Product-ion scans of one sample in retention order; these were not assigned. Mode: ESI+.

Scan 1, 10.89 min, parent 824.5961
mz	135.0064	158.9676	201.0011	216.9263	218.9332	226.9479	366.9602	686.5891	688.4586	688.5224	688.6172	689.5758	689.6265	690.6207	755.5167	760.5880
Relative intensity	0.036	0.120	0.038	0.083	0.040	0.171	0.039	0.052	0.069	0.124	1.000	0.155	0.318	0.132	0.037	0.037

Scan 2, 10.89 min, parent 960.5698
mz	123.9271	158.9134	158.9665	216.9208	226.9500	227.9455	270.9893	294.8922	294.9308	354.8802	362.9208	404.9020	413.2339	420.8827	488.8709	566.8587	688.5340	688.5886	688.6321	689.6086	689.7235	770.7701
Relative intensity	0.032	0.037	0.231	0.030	1.000	0.051	0.035	0.042	0.108	0.035	0.063	0.029	0.032	0.039	0.044	0.032	0.053	0.083	0.130	0.073	0.033	0.042

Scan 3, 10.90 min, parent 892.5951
mz	106.9662	158.9657	162.0493	175.9595	203.0218	216.9354	226.9505	227.9508	271.9712	303.0092	336.9276	362.9237	430.9131	523.2958	688.6223	689.6310	690.6242	888.6481	888.6931	889.6680
Relative intensity	0.058	0.653	0.048	0.043	0.044	0.077	1.000	0.095	0.048	0.048	0.043	0.084	0.051	0.044	0.153	0.107	0.061	0.062	0.046	0.069

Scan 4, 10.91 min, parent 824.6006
mz	135.0073	149.0142	158.9708	164.1424	200.9558	216.9288	226.9521	280.9800	284.9392	686.6013	688.4545	688.5026	688.6230	689.6196	690.5978	690.6357	691.6273	692.5555
Relative intensity	0.074	0.043	0.070	0.042	0.052	0.086	0.230	0.064	0.046	0.090	0.054	0.110	1.000	0.687	0.060	0.060	0.059	0.046

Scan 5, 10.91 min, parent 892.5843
mz	134.0214	135.0043	158.9656	159.9656	171.0737	216.8727	216.9245	222.0751	226.9512	227.9590	270.9741	276.9300	284.9691	316.1336	336.2206	346.9704	362.8956	436.2677	488.8582	688.6273	689.6096	888.6661	889.6633	890.6789
Relative intensity	0.043	0.039	0.616	0.056	0.042	0.054	0.060	0.048	1.000	0.084	0.041	0.041	0.041	0.039	0.039	0.043	0.062	0.042	0.052	0.188	0.144	0.056	0.063	0.056

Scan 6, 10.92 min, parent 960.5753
mz	158.9648	226.9002	226.9527	227.9552	270.9684	272.0463	294.9284	309.2706	311.2988	336.9321	348.9677	362.9224	389.0990	423.8695	430.9097	490.8773	688.6313	689.6342	690.6295	710.6183	822.6622
Relative intensity	0.321	0.073	1.000	0.044	0.080	0.036	0.113	0.052	0.045	0.039	0.036	0.035	0.037	0.035	0.045	0.046	0.235	0.075	0.045	0.037	0.037

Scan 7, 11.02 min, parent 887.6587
mz	109.1026	158.9651	162.0490	226.9524	243.9510	244.8606	270.9907	271.9786	312.0284	342.0542	343.1559	351.0558	362.9140	475.2757	562.2705	645.3743	669.1693	775.1653	775.5118	776.5262	777.4968	777.5653	824.4704	887.6509
Relative intensity	0.036	0.186	0.063	0.493	0.054	0.037	0.104	0.037	0.037	0.035	0.034	0.038	0.061	0.035	0.034	0.068	0.035	0.042	0.102	0.066	0.043	0.041	0.037	1.000

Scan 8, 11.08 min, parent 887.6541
mz	158.9489	158.9647	200.9574	226.9524	243.9459	336.9361	406.9623	430.8767	545.0023	664.4155	775.4866	775.5445	776.5347	887.6573
Relative intensity	0.049	0.086	0.046	0.304	0.043	0.046	0.036	0.047	0.050	0.036	0.111	0.062	0.089	1.000

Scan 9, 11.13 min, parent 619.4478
mz	158.9669	200.9504	226.9416	248.9789	281.0043	282.9574	351.0151	477.9872	540.0082	558.0045	617.4485
Relative intensity	0.276	0.186	0.554	0.176	0.260	0.197	0.189	0.388	1.000	0.357	0.283

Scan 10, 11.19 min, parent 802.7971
mz	135.0064	158.9669	174.9510	200.9520	213.0074	226.9523	294.8728	325.2232	352.9920	362.9225	392.8849	420.8557	668.0089
Relative intensity	0.165	0.343	0.066	0.066	0.079	1.000	0.055	0.051	0.055	0.128	0.052	0.059	0.051

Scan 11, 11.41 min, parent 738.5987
mz	158.9692	177.0125	200.9559	202.9832	226.9193	226.9504	271.9713	294.9218	338.8962	341.1772	373.1479	670.4119	670.4756	670.5192	670.6157	671.6066	671.8491	672.6118	736.5217
Relative intensity	0.285	0.045	0.091	0.049	0.064	0.394	0.047	0.049	0.048	0.049	0.045	0.084	0.064	0.096	1.000	0.666	0.053	0.124	0.051

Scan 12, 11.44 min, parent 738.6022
mz	158.9471	158.9688	201.9301	226.9142	226.9464	270.9747	285.0044	292.8779	300.1468	304.9991	670.4375	670.6110	671.5126	671.6113	672.6223	735.5986	736.4760	736.5765
Relative intensity	0.020	0.069	0.021	0.037	0.136	0.027	0.028	0.023	0.032	0.021	0.023	1.000	0.043	0.503	0.139	0.028	0.021	0.029

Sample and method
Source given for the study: animalia
Acquired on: maXis
Preparation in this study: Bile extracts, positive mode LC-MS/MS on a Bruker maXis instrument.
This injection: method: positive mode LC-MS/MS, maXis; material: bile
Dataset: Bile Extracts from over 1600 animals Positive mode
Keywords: Bile Acids, Animals, Bile Salts
